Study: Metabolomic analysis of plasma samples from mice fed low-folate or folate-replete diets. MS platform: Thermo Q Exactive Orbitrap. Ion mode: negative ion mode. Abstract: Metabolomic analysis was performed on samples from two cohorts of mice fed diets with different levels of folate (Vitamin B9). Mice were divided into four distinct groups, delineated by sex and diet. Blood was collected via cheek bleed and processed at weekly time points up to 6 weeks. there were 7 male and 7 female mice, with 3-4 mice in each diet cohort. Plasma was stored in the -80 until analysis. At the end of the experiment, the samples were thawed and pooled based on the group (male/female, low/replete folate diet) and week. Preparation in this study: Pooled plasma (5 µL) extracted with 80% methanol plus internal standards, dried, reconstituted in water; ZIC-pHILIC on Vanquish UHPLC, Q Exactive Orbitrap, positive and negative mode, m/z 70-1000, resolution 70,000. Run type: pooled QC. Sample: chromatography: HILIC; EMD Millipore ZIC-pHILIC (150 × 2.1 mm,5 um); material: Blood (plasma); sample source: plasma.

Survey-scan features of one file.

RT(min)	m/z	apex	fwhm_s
15.77	388.893	2.8e4	50
15.77	400.826	2.5e4	23
15.77	466.870	2.3e4	27
15.77	254.884	2.3e4	42
15.79	467.142	4.9e4	98
15.79	396.866	4.1e4	22
15.79	135.946	3.9e4	125
15.79	274.881	3.3e4	127
15.81	484.881	7.9e4	23
15.81	78.959	3.8e4	7
15.81	362.823	3.2e4	18
15.81	474.844	2.6e4	16
15.83	318.859	1.6e5	17
15.83	340.841	4.9e4	17
15.83	210.932	4.8e4	87
15.87	273.884	4.1e4	134
15.87	408.900	3.3e4	57
15.89	208.935	9.8e4	114
15.89	125.900	6.9e4	36
15.89	196.904	4.1e4	134
15.91	115.077	2.5e5	81
15.91	80.965	2.2e5	69
15.91	310.903	1.9e5	155
15.91	370.870	7.3e4	105
15.91	350.862	4.8e4	125
15.91	311.902	4.5e4	111
15.93	294.889	4.9e4	112
15.93	78.959	2.9e4	50
15.99	288.910	3.0e4	69
16.01	293.892	7.7e4	141
16.01	174.963	5.9e4	197
16.01	176.930	2.4e4	82
16.03	155.947	2.0e5	194
16.03	313.932	4.1e4	114
16.05	265.149	4.7e4	152
16.07	216.922	3.0e4	29
16.07	148.962	2.5e4	142
16.09	172.951	3.0e4	60
16.14	156.944	2.1e5	236
16.18	233.925	1.7e5	187
16.18	150.939	3.9e4	175
16.20	328.926	1.9e5	204
16.20	250.948	1.2e5	202
16.20	235.954	2.3e4	111
16.22	114.936	4.2e4	80
16.22	398.825	3.7e4	16
16.26	136.992	3.5e4	118
16.32	414.847	5.8e4	164
16.34	172.952	2.6e4	41
16.36	392.865	6.6e4	179
16.36	380.864	4.1e4	192
16.38	213.078	2.7e4	177
16.40	325.185	2.3e4	143
16.42	234.922	1.1e5	171
16.44	125.900	6.5e4	31
16.50	172.951	2.8e4	19
16.52	174.955	2.7e5	192
16.52	80.965	2.3e5	34
16.54	136.937	2.7e4	144
16.60	170.997	2.5e5	161
16.62	420.856	3.6e4	91
16.64	125.900	6.5e4	6
16.66	170.083	3.0e4	164
16.70	214.833	2.3e4	134
16.76	232.937	2.9e4	169
16.78	196.936	2.9e4	103
16.80	220.937	6.8e4	311
16.82	156.952	4.1e4	186
16.84	314.887	1.2e5	196
16.84	140.966	5.7e4	239
16.84	332.898	2.4e4	79
16.88	330.923	2.3e4	151
16.92	125.900	6.3e4	21
16.94	154.960	8.3e4	175
16.96	115.077	2.7e5	8
16.96	80.965	2.1e5	28
16.98	172.970	7.2e4	168
17.00	172.951	2.9e4	56
17.06	132.868	2.4e4	129
17.08	115.077	2.5e5	19
17.12	125.900	5.3e4	15
17.18	320.897	8.1e4	243
17.18	116.960	4.3e4	321
17.24	180.959	1.1e5	212
17.26	205.833	2.4e4	124
17.26	172.966	2.3e4	17
17.28	125.900	6.1e4	13
17.30	290.030	3.7e4	203
17.34	460.848	2.9e4	64
17.36	254.920	8.7e4	121
17.36	194.953	3.7e4	67
17.38	262.908	1.1e5	108
17.38	125.900	6.5e4	8
17.38	436.829	5.0e4	59
17.40	238.892	2.6e4	29
17.42	354.880	5.8e4	97
17.45	260.929	3.4e4	94
17.47	222.916	1.5e5	208
17.49	376.862	6.0e4	53
17.53	120.997	2.4e4	33
